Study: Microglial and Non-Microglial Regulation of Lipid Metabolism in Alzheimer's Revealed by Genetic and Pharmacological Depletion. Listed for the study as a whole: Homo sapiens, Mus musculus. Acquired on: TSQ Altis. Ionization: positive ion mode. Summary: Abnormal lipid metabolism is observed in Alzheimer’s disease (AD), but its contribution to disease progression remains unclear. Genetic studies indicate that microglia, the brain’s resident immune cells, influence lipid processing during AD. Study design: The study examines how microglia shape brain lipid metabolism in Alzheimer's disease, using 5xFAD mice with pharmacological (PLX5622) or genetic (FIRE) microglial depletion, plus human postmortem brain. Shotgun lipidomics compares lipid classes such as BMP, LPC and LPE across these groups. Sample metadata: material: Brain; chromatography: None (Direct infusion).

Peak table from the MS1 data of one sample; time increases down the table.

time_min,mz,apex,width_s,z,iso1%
0.04,642.9,2.6e5,3,-,-
0.04,561.5,2.5e5,4,-,-
0.04,664.0,2.0e5,3,-,-
0.04,673.7,1.4e5,5,-,-
0.05,943.4,2.3e5,3,-,-
0.06,962.0,2.5e5,6,-,-
0.06,927.8,2.3e5,6,-,-
0.06,990.1,1.7e5,3,-,-
0.07,886.1,2.4e5,5,-,-
0.07,938.0,2.0e5,4,-,-
0.08,624.0,3.0e5,7,-,-
0.08,920.1,2.7e5,3,-,-
0.08,959.4,2.5e5,8,-,-
0.08,995.4,2.2e5,7,-,-
0.08,982.0,2.8e5,4,-,-
0.08,902.1,2.3e5,5,-,-
0.08,891.0,2.2e5,4,-,-
0.08,969.2,2.2e5,4,-,-
0.08,978.1,2.0e5,3,-,-
0.09,950.1,1.4e5,5,-,-
0.10,714.0,3.0e5,6,-,-
0.10,639.7,2.8e5,3,-,-
0.10,513.8,2.8e5,10,-,-
0.10,917.1,2.6e5,5,-,-
0.10,883.7,2.2e5,7,-,-
0.11,870.7,3.1e5,5,-,-
0.11,699.8,3.1e5,4,-,-
0.11,966.8,2.5e5,5,-,-
0.11,687.7,2.1e5,4,-,-
0.11,826.9,2.1e5,5,-,-
0.12,847.1,2.8e5,6,-,-
0.12,984.1,2.4e5,6,-,-
0.12,995.7,2.2e5,3,-,-
0.13,823.8,3.1e5,3,-,-
0.13,708.1,2.9e5,5,-,-
0.13,980.3,2.5e5,8,-,-
0.13,966.0,1.9e5,3,-,-
0.13,875.8,3.0e5,8,-,-
0.13,719.0,2.6e5,7,-,-
0.13,667.4,2.6e5,6,-,-
0.13,950.8,2.4e5,9,-,-
0.13,906.9,2.3e5,9,-,-
0.13,666.1,1.9e5,8,-,-
0.14,717.7,3.0e5,11,-,-
0.14,990.4,2.9e5,15,-,-
0.15,887.9,2.8e5,9,-,-
0.15,986.3,2.2e5,6,-,-
0.16,648.7,3.1e5,5,-,-
0.16,941.1,2.9e5,4,-,-
0.16,587.4,2.9e5,12,-,-
0.16,611.8,2.8e5,7,-,-
0.16,945.1,2.5e5,5,-,-
0.17,615.4,3.1e5,7,-,-
0.17,936.1,2.8e5,3,-,-
0.17,639.7,2.8e5,5,-,-
0.17,881.9,2.7e5,4,-,-
0.17,985.8,2.6e5,9,-,-
0.18,867.8,3.0e5,6,-,-
0.18,612.8,2.9e5,7,-,-
0.18,710.7,2.8e5,7,-,-
0.18,918.5,2.7e5,10,-,-
0.18,972.9,2.3e5,8,1,88
0.18,960.9,2.1e5,5,-,-
0.18,967.6,2.9e5,27,-,-
0.18,871.8,2.7e5,7,-,-
0.18,883.4,2.7e5,9,-,-
0.18,664.6,2.6e5,14,-,-
0.18,972.0,2.0e5,6,-,-
0.18,988.9,1.5e5,3,-,-
0.19,688.0,3.0e5,4,-,-
0.19,858.8,2.7e5,9,-,-
0.19,950.5,2.5e5,6,-,-
0.19,982.2,2.5e5,3,-,-
0.19,667.1,2.4e5,6,-,-
0.20,877.9,3.1e5,5,-,-
0.20,891.8,2.9e5,5,-,-
0.20,667.9,2.6e5,6,-,-
0.20,522.3,2.5e5,9,-,-
0.20,968.0,2.2e5,5,-,-
0.21,608.1,2.8e5,5,-,-
0.21,641.9,2.7e5,8,-,-
0.21,891.0,2.4e5,4,-,-
0.21,995.4,2.1e5,5,-,-
0.22,925.1,3.0e5,4,-,-
0.22,660.8,2.8e5,4,-,-
0.22,829.8,2.8e5,4,-,-
0.22,511.5,2.7e5,5,-,-
0.22,638.0,2.6e5,6,-,-
0.22,665.6,2.5e5,8,-,-
0.22,942.2,2.3e5,4,-,-
0.22,729.9,2.1e5,4,-,-
0.23,541.0,3.1e5,8,-,-
0.23,939.9,3.0e5,5,-,-
0.23,622.8,2.9e5,10,-,-
0.23,956.9,2.8e5,8,-,-
0.23,988.0,2.6e5,9,-,-
0.23,935.6,2.4e5,10,-,-
0.23,998.9,2.3e5,5,-,-
0.23,879.0,2.1e5,3,-,-
0.23,727.8,2.9e5,8,-,-
0.23,858.1,2.9e5,6,-,-
0.23,591.9,2.9e5,9,-,-
0.23,965.3,2.6e5,10,-,-
0.23,908.0,2.5e5,8,-,-
0.23,990.9,2.3e5,7,-,-
0.24,521.3,3.1e5,15,-,-
0.24,535.9,2.6e5,9,-,-
0.24,616.1,2.6e5,3,-,-
0.25,966.4,3.1e5,15,-,-
0.25,943.9,3.1e5,10,-,-
0.25,676.0,2.9e5,5,-,-
0.25,994.7,2.4e5,11,-,-
0.26,533.8,2.8e5,10,-,-
0.26,543.6,2.7e5,3,-,-
0.26,915.9,2.7e5,6,-,-
0.26,660.2,2.5e5,8,-,-
0.26,993.3,2.5e5,4,-,-
0.26,924.5,2.4e5,11,-,-
0.27,667.5,3.1e5,4,-,-
0.27,629.1,3.1e5,6,-,-
0.27,926.9,2.7e5,14,-,-
0.27,873.0,2.5e5,4,-,-
0.28,625.9,3.1e5,9,-,-
0.28,918.0,2.7e5,19,-,-
0.28,525.9,2.5e5,3,-,-
0.28,906.4,2.9e5,24,-,-
0.28,864.0,2.7e5,4,-,-
0.28,653.0,2.6e5,4,-,-
0.28,987.0,2.5e5,8,-,-
0.28,969.4,2.3e5,12,-,-
0.29,666.0,2.8e5,6,-,-
0.30,979.8,3.0e5,16,-,-
0.30,917.6,3.0e5,15,-,-
0.30,602.5,2.7e5,11,-,-
0.30,936.2,2.7e5,5,-,-
0.30,644.1,2.6e5,6,-,-
0.30,665.5,2.6e5,6,-,-
0.30,981.2,2.6e5,4,-,-
0.31,905.6,3.0e5,20,-,-
0.31,924.1,2.7e5,6,-,-
0.31,667.7,2.7e5,7,-,-
0.31,672.9,2.7e5,14,-,-
0.32,588.4,3.0e5,9,-,-
0.32,719.9,2.9e5,9,-,-
0.32,834.0,2.9e5,4,-,-
0.32,658.2,2.6e5,6,-,-
0.33,718.5,2.8e5,10,-,-
0.33,751.0,2.6e5,3,-,-
0.33,648.9,2.5e5,5,-,-
0.33,698.8,3.1e5,4,-,-
0.33,656.5,2.6e5,5,-,-
0.34,664.6,3.0e5,6,-,-
0.34,937.5,2.9e5,8,-,-
0.34,901.2,2.8e5,3,-,-
0.34,673.9,2.7e5,7,-,-
0.34,995.5,2.7e5,6,-,-
0.34,643.7,2.5e5,5,-,-
0.34,584.5,2.4e5,7,-,-
0.34,967.0,2.4e5,5,-,-
0.34,542.0,2.1e5,3,-,-
0.35,686.7,3.1e5,7,-,-
0.35,950.4,3.1e5,6,-,-
0.35,577.6,3.1e5,5,-,-
0.35,986.4,2.9e5,10,-,-
0.35,989.8,2.9e5,10,-,-
0.35,670.8,2.6e5,5,-,-
0.35,527.8,2.0e5,3,-,-
0.36,728.5,3.1e5,6,-,-
0.36,883.7,2.7e5,6,-,-
0.36,977.9,2.5e5,6,-,-
0.36,993.7,2.4e5,8,-,-
0.36,647.9,2.0e5,4,-,-
0.37,573.0,2.6e5,3,-,-
0.37,991.3,2.5e5,6,-,-
0.37,996.1,2.5e5,4,-,-
0.38,960.2,2.9e5,12,-,-
0.38,976.9,3.1e5,9,-,-
0.38,625.6,3.1e5,6,-,-
0.38,973.6,3.0e5,12,-,-
0.38,687.2,2.9e5,4,-,-
0.38,610.0,2.8e5,3,-,-
0.39,785.8,3.1e5,5,-,-
0.39,949.6,2.7e5,18,-,-
0.39,868.0,2.6e5,4,-,-
0.39,544.8,2.2e5,7,-,-
0.39,702.2,2.2e5,7,-,-
0.40,543.5,2.7e5,4,-,-
0.40,994.3,2.6e5,12,-,-
0.40,867.2,1.9e5,3,-,-
0.41,987.6,2.9e5,12,-,-
0.41,718.2,2.6e5,6,-,-
0.42,650.1,3.1e5,14,-,-
0.42,888.8,2.9e5,8,-,-
0.42,612.2,2.9e5,10,-,-
0.42,587.8,2.5e5,6,-,-
0.43,924.5,3.0e5,10,-,-
0.43,684.0,2.5e5,9,-,-
0.43,520.9,3.0e5,13,-,-
0.43,884.3,3.0e5,5,-,-
0.43,719.4,2.8e5,21,-,-
